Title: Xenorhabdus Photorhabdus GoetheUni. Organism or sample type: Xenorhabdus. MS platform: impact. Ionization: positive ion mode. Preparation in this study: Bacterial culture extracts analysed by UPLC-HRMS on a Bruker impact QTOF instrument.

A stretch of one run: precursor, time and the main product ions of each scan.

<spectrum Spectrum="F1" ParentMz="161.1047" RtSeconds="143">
<moz>103.0524 115.0527 116.0578 117.0572 117.0678 118.0650 127.0528 128.0490 129.0549 132.0794 142.0637 143.0718 144.0794 145.0640 145.0827 155.0592 156.0627</moz>
<h>2.7 30.3 4.9 18.9 23.8 2.2 5.3 3.8 1.4 1.1 4.5 37.0 100.0 1.4 10.6 9.7 1.1</h>
</spectrum>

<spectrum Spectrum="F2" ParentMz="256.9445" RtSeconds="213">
<moz>95.0839 97.0623 97.0996 101.1058 111.1155 120.0802 121.0999 129.1009 130.0637 130.0848 130.1036 141.1007 146.1271 147.1114 169.1324 186.1229 205.1328 222.1593 240.1710 244.1647 252.9402 253.1841 256.9456</moz>
<h>3.3 3.3 7.9 3.6 4.1 6.6 5.2 100.0 4.0 8.1 9.4 5.1 3.4 14.3 4.6 3.8 4.5 5.2 6.0 3.3 12.5 3.0 79.8</h>
</spectrum>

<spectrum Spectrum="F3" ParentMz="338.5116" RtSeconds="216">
<moz>102.0520 104.0516 110.0690 128.0687 129.1009 130.0490 143.1170 147.0750 147.1116 170.0801 171.1126 172.1149 188.0907 217.1329 226.1268 226.1546 227.1032 233.1276 240.1259 244.1287 244.1655 245.1313 245.1679 250.1287 261.1206 274.1531 312.1493 313.1865</moz>
<h>9.8 7.8 46.4 12.5 24.8 9.4 100.0 17.3 17.8 23.4 32.4 7.8 17.1 14.6 20.8 14.3 17.5 15.8 15.5 97.9 70.8 25.7 9.5 10.3 8.9 16.9 11.3 8.3</h>
</spectrum>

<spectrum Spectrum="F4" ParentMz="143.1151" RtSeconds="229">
<moz>95.0457 96.9563 97.0242 97.0733 97.9644 100.9416 103.0549 115.0520 116.0504 116.9436 116.9718 117.0551 118.0630 119.0717 122.9716 126.9611 128.0495 129.0459 136.9580</moz>
<h>14.1 4.8 13.0 6.3 10.4 8.5 9.6 100.0 31.9 5.2 26.7 79.6 26.7 10.0 10.4 10.0 38.9 18.5 6.7</h>
</spectrum>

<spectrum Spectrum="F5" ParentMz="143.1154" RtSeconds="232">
<moz>97.0722 97.1243 98.0939 100.9416 101.0386 104.0474 105.0560 112.0884 115.0019 115.0526 116.0232 116.0608 116.9688 116.9971 117.0564 118.0606 119.9572 121.9645 126.0443 128.0470 128.0965 128.9193 129.0425 129.1062 130.0462</moz>
<h>8.0 2.2 4.3 4.3 9.3 8.5 8.2 6.1 2.2 100.0 4.3 16.5 9.3 3.0 34.1 11.7 8.0 5.6 6.1 39.0 2.2 5.2 18.4 8.9 8.0</h>
</spectrum>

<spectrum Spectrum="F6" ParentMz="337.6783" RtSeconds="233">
<moz>110.0697 115.0844 116.0685 128.0685 129.1010 130.0486 136.0748 141.1011 143.1165 144.1192 147.0751 148.0789 166.0965 170.0814 171.1129 172.1165 181.0986 226.1218 227.1027 228.1070 233.1278 234.1302 244.1290 245.1309 246.1329 261.1233 262.1255 268.1645</moz>
<h>1.7 3.5 1.1 1.7 2.5 10.9 6.0 1.4 58.6 4.3 19.4 1.2 2.5 1.7 10.7 1.5 1.1 2.0 9.5 1.0 19.0 3.3 100.0 10.6 1.3 12.5 1.0 3.2</h>
</spectrum>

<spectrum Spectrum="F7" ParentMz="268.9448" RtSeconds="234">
<moz>95.0833 97.0643 110.0696 117.0675 120.0789 128.0688 129.1009 130.0850 130.1033 144.0821 147.1113 181.0836 186.1218 188.0698 211.1443 212.1464 222.1603 223.1450 230.1891 235.2048 252.2310 253.1887 256.1945 257.1938 264.9411 266.2072 267.1939 268.9462</moz>
<h>12.5 10.0 29.9 15.5 12.8 11.2 95.5 9.1 10.4 18.2 17.2 8.8 11.7 9.9 24.6 9.5 11.2 8.5 8.8 9.6 28.5 9.9 12.3 17.0 9.7 9.1 100.0 75.0</h>
</spectrum>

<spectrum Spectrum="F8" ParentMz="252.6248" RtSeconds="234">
<moz>97.0827 97.0976 98.0577 103.0548 105.0684 107.9043 110.0696 115.0210 115.0526 119.0477 120.0787 122.0838 124.1097 129.1036 130.0649 134.0991 135.0788 144.0809 149.1163 155.0574 157.0659 178.1330 189.0682 195.0669 197.1189 210.1701 234.2236 249.1105</moz>
<h>18.5 19.7 17.3 16.9 73.1 21.3 100.0 16.9 68.7 18.9 63.0 22.1 35.7 20.1 21.7 20.1 17.3 20.5 17.3 18.1 17.3 23.7 19.3 20.5 23.3 18.1 24.1 25.3</h>
</spectrum>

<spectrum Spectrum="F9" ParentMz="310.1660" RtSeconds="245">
<moz>101.0697 104.0510 105.0532 106.0467 120.0791 129.1014 130.0488 130.0848 147.0741 147.1115 166.0776 181.0768 199.1137 206.0991 212.1384 217.1334 226.1552 228.1013 244.1294 244.1652 245.1281 245.1502 245.1676 251.1201 252.1245 279.1152 286.1666 300.1705</moz>
<h>7.3 92.5 8.1 6.9 28.1 19.9 20.9 13.2 5.6 29.3 5.2 12.1 6.6 10.0 5.7 24.9 11.2 5.8 11.0 100.0 14.3 12.9 11.8 37.0 5.8 21.5 9.8 7.8</h>
</spectrum>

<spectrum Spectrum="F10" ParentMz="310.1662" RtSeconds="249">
<moz>101.1057 104.0509 105.0538 106.0478 120.0791 129.1010 130.0489 130.0854 147.0754 147.1117 148.1143 199.1157 206.1004 209.1290 217.1331 218.1360 226.1548 227.1393 244.1292 244.1652 245.1292 245.1483 245.1679 251.1204 279.1154 286.1660 300.1685 310.1686</moz>
<h>4.3 94.3 4.7 3.8 15.9 18.1 7.2 9.8 2.6 29.1 2.5 5.3 3.3 3.2 28.2 3.8 10.3 2.8 3.9 100.0 15.8 11.6 11.7 11.8 7.8 6.0 4.0 4.0</h>
</spectrum>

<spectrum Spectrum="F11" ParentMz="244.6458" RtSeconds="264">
<moz>98.0583 103.0519 105.0683 106.0715 112.0254 120.0794 121.0822 123.0988 125.0698 126.0764 129.1001 130.0487 131.0479 132.0511 137.0689 147.0751 148.0749 152.0569 153.0643 154.0724 155.0759 172.1117 173.1147 189.1392 200.1064 217.1331 218.1367</moz>
<h>13.0 4.3 8.1 4.4 1.5 90.4 13.1 1.2 4.5 1.4 2.0 1.9 6.9 1.2 1.5 2.2 7.3 1.4 9.9 100.0 10.8 17.4 1.9 1.5 2.9 24.0 3.8</h>
</spectrum>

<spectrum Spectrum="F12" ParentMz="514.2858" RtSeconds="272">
<moz>110.0699 116.0700 120.0795 129.1013 136.0759 147.1113 169.1332 173.1259 183.1498 187.1069 197.1267 211.1445 213.1237 215.1377 217.1299 229.1548 230.1583 244.1286 244.1658 245.1269 246.1367 257.1960 263.1380 267.1095 268.1140 296.1978 351.9378 455.8446</moz>
<h>15.3 14.1 16.8 49.1 6.2 8.4 8.2 8.3 16.9 7.5 15.2 10.7 9.0 8.0 6.2 100.0 14.7 21.2 11.4 38.1 6.8 9.2 7.4 44.9 15.4 7.0 7.8 9.2</h>
</spectrum>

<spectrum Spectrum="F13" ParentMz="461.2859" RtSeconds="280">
<moz>110.0696 111.0725 116.0698 120.0789 128.0699 129.1010 136.0734 138.0644 152.0806 157.0965 170.0814 178.1331 179.1368 183.1484 206.1279 211.1451 223.1548 224.1571 229.1545 244.1282 251.1497 252.1535 330.1894 348.2024 427.1992 433.2932 441.3172 461.2860</moz>
<h>100.0 6.1 2.7 3.5 6.3 6.2 5.4 7.1 8.9 2.7 4.7 19.0 2.7 7.7 3.2 3.3 69.8 9.2 10.7 3.4 60.5 7.3 4.8 3.5 3.0 5.1 3.6 9.7</h>
</spectrum>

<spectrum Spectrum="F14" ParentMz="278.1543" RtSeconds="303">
<moz>96.0804 97.1000 101.1056 105.0681 109.0991 111.0893 122.0960 126.0897 128.0700 129.1008 130.0846 130.1035 139.0866 147.1111 192.0936 193.0975 205.1012 209.1920 220.0883 221.0921 222.1600 231.1135 235.1120 257.1976 263.9539 275.1182 275.2075 276.2055</moz>
<h>3.6 3.8 5.5 6.3 3.5 3.9 3.5 3.9 5.0 100.0 8.9 5.4 4.4 5.2 9.9 4.1 7.7 3.9 36.9 5.9 6.5 10.1 4.4 14.1 3.8 6.5 5.4 3.6</h>
</spectrum>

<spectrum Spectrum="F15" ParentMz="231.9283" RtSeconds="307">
<moz>95.0837 101.1057 105.0684 122.0584 129.1011 130.0873 133.0632 139.0858 147.0434 147.1115 149.0578 151.0375 158.0813 159.0442 172.1075 177.0536 181.1073 182.0933 186.1234 197.0956 198.1342 199.1170 200.1022 215.1071 216.1094 216.1462 217.1293 225.1216</moz>
<h>9.1 8.7 19.2 16.7 100.0 7.3 9.7 13.5 8.3 10.7 14.0 9.2 44.6 46.5 7.8 15.5 22.0 10.1 7.7 8.5 16.9 8.0 49.8 57.7 10.6 10.3 41.4 10.0</h>
</spectrum>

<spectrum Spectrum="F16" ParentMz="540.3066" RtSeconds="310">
<moz>116.0691 129.1009 155.1164 183.1125 183.1483 200.1390 201.1253 201.1413 211.1433 215.1387 216.1421 228.1339 229.1373 230.1129 308.1971 316.1865 319.6804 325.1880 326.2073 327.2110 409.2440 417.7394 418.2404 426.7440 427.2496 519.2938 537.3010 540.3085</moz>
<h>2.7 6.7 3.8 3.3 3.0 48.6 3.6 5.6 4.3 100.0 9.8 24.3 3.2 3.8 6.5 11.1 2.6 2.6 11.7 4.0 3.7 10.9 4.7 6.5 5.4 2.7 5.0 4.0</h>
</spectrum>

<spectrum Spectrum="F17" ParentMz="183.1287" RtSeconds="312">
<moz>95.0478 97.9677 98.9107 98.9833 100.9288 103.0510 104.0446 105.0678 105.9341 113.9621 115.0531 117.0565 118.9406 123.0570 126.9660 127.0550 128.9380 130.9797 131.0692 136.0972 141.9625 143.0679 144.0798 145.0702 145.9276 147.0597 164.9043 181.0880</moz>
<h>15.3 100.0 16.2 9.8 26.3 12.2 9.5 37.0 10.1 27.5 14.4 18.0 15.9 18.0 14.7 10.4 19.3 11.3 11.3 12.8 9.8 11.6 10.1 11.6 11.0 10.4 11.9 15.0</h>
</spectrum>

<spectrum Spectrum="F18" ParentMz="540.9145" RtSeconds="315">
<moz>116.0693 129.1014 183.1120 183.1475 200.1386 201.1228 211.1434 213.1589 215.1388 216.1420 228.1338 229.1543 244.1290 310.2122 312.2274 316.1852 326.2067 357.9415 417.7391 425.3112 426.7452 427.2536 535.9036 536.4072 536.9078 537.4102 538.3594 540.9156</moz>
<h>6.5 10.6 6.1 5.5 43.0 5.8 13.3 7.5 100.0 14.6 22.9 6.6 7.0 8.6 8.7 13.7 10.8 5.1 10.8 8.4 9.3 7.6 5.4 15.5 23.8 7.6 11.1 90.9</h>
</spectrum>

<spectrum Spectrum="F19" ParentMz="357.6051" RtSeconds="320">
<moz>116.0689 120.0788 129.1008 136.0732 141.1013 155.1048 169.1021 170.0822 229.1541 230.1574 240.1456 257.1964 269.1060 282.2086 291.1631 337.1983 344.2530 349.9270 350.2600 351.9365 352.2724 353.9288 354.2624 354.9302 355.2670 355.9314</moz>
<h>48.9 5.9 36.5 6.6 5.7 14.1 14.7 7.3 100.0 8.8 15.9 8.8 5.3 8.9 13.9 7.1 5.7 35.2 23.6 21.6 6.8 11.8 6.3 14.5 9.7 18.5</h>
</spectrum>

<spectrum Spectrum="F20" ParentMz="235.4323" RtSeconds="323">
<moz>95.0841 97.0993 101.1054 102.0887 105.0684 107.0842 109.0996 111.0898 112.0739 121.0990 122.0951 129.1009 130.0852 130.1045 141.1008 147.1120 159.0439 169.0968 186.1233 200.1021 205.1327 209.1513 215.1059 217.1297 222.1585 228.1584 231.1768 233.8346</moz>
<h>4.2 4.4 4.0 2.3 15.0 4.1 2.2 2.7 2.4 2.2 6.7 100.0 13.0 8.8 6.0 7.6 2.6 2.7 3.9 2.2 2.4 3.0 4.1 2.2 4.5 6.0 2.7 16.8</h>
</spectrum>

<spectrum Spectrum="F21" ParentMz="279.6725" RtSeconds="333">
<moz>95.0832 101.1055 105.0687 109.0982 112.0743 122.0948 127.0861 128.0688 129.1008 130.0853 130.1041 141.0993 147.1125 148.1131 149.0219 186.1224 192.0938 203.0834 204.0924 205.1008 205.1322 220.0878 221.0916 235.1114 240.1705 257.1948 268.1662 275.2073</moz>
<h>7.3 10.9 6.7 3.9 5.8 4.7 3.7 5.8 100.0 7.1 8.2 5.1 5.7 3.7 3.8 4.3 18.9 5.7 6.3 11.7 3.7 61.6 9.9 7.4 6.2 11.2 3.5 3.9</h>
</spectrum>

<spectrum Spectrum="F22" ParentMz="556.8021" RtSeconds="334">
<moz>116.0689 129.1011 136.0748 171.1487 199.1432 213.0858 215.1385 217.1332 229.1548 230.1131 231.1163 235.1433 244.1301 245.1279 263.1378 326.2050 332.1444 337.2228 360.1919 365.2180 366.2198 419.7257 420.2278 430.7178 431.2188 507.2599 542.9091 550.7946</moz>
<h>18.0 4.2 15.9 6.4 6.0 6.3 9.6 8.6 4.9 100.0 16.3 24.8 4.2 9.0 20.1 4.4 10.9 9.2 15.0 13.9 4.8 8.5 4.0 27.9 4.7 4.7 5.7 7.9</h>
</spectrum>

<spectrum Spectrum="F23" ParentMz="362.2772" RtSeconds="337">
<moz>116.0691 120.0791 128.0690 129.1015 130.0856 147.1115 171.1489 186.1229 195.1136 199.1431 240.1694 245.1286 257.1972 263.1412 275.2069 282.2083 285.1347 342.1801 343.1830 350.2662 350.9354 356.2734 356.9422 357.2736 359.2658 359.9347 360.2728 362.2776</moz>
<h>7.5 5.8 1.6 11.8 1.4 2.7 3.4 1.6 1.4 1.3 1.2 1.2 3.2 1.4 2.2 6.2 1.2 3.9 1.2 2.4 1.8 24.2 4.7 1.4 1.4 2.8 2.3 100.0</h>
</spectrum>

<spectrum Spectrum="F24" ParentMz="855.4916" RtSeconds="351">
<moz>158.0812 197.1284 199.1075 232.1325 250.1432 251.1459 263.1386 296.1958 298.1761 326.2086 360.1914 361.1943 369.2495 397.2446 398.2474 407.2173 408.2211 409.2215 427.1848 445.1749 446.1759 447.1726 459.2586 468.3202 478.3039 496.3135 497.3156 855.4986</moz>
<h>3.5 4.9 3.4 3.5 20.1 4.9 16.9 3.4 16.6 3.2 78.7 19.5 3.6 25.0 4.3 100.0 21.9 4.5 3.2 17.1 5.5 3.5 4.4 5.0 4.4 22.7 5.5 17.2</h>
</spectrum>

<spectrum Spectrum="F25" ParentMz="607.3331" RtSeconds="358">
<moz>116.0678 120.0787 136.0741 183.1484 200.1386 215.1364 228.1340 229.1549 230.1131 230.1569 231.1156 235.1444 244.1287 245.1137 263.1374 326.2093 337.2226 356.2744 435.2682 464.2199 473.2728 492.7975 493.2981 493.7974 533.9058 534.4090 534.9120 604.3155</moz>
<h>25.0 18.9 16.1 14.6 47.7 20.2 17.2 38.9 100.0 16.7 11.3 11.0 12.7 19.2 15.2 33.4 13.6 13.3 13.4 13.4 18.9 44.0 25.5 23.1 33.3 13.6 15.7 17.7</h>
</spectrum>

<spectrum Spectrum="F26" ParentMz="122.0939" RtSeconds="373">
<moz>95.0484 99.9480 102.0441 103.0525 105.0424 105.0689 105.0920 106.0723 118.0620</moz>
<h>13.3 9.6 4.0 40.9 31.8 100.0 1.7 9.9 14.4</h>
</spectrum>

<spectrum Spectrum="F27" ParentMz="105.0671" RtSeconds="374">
<moz>95.0469 96.0521 99.9481 101.0329 101.0608 101.0753 103.0533 105.0691</moz>
<h>59.3 10.7 14.7 9.0 5.6 8.5 100.0 76.8</h>
</spectrum>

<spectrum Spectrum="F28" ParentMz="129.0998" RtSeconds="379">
<moz>103.0564 122.5700</moz>
<h>100.0 27.8</h>
</spectrum>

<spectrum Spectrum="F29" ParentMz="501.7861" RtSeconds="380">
<moz>116.0691 120.0774 127.0856 128.0692 129.1001 132.1001 136.0744 170.0802 171.1491 183.1131 185.1631 213.1586 229.1548 230.1104 230.1589 244.1286 245.1162 245.1327 263.1727 326.2064 344.1837 380.1953 383.2245 395.7108 406.2413 441.2918 499.3773 499.8723</moz>
<h>41.1 15.0 11.0 16.5 8.8 8.4 24.5 8.9 18.0 8.0 15.2 23.5 100.0 10.3 10.5 18.6 17.1 9.5 22.6 13.0 8.1 9.0 26.9 9.6 8.2 8.8 16.2 10.0</h>
</spectrum>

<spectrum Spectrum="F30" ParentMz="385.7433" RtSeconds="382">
<moz>98.0578 116.0687 120.0792 121.0833 126.0528 129.1008 132.0794 132.1008 167.1180 169.1332 171.1489 184.1388 188.1433 195.1129 197.1282 198.1351 199.1438 200.1472 217.1326 245.1280 245.1645 277.1543 279.1690 280.2007 294.1813 296.1970 298.2116 342.1817</moz>
<h>10.2 5.8 100.0 9.1 13.2 17.3 7.9 28.6 4.5 15.9 54.9 17.1 20.5 11.6 15.6 4.8 58.6 7.1 12.7 6.4 4.5 12.1 6.8 5.2 6.3 9.3 14.1 10.3</h>
</spectrum>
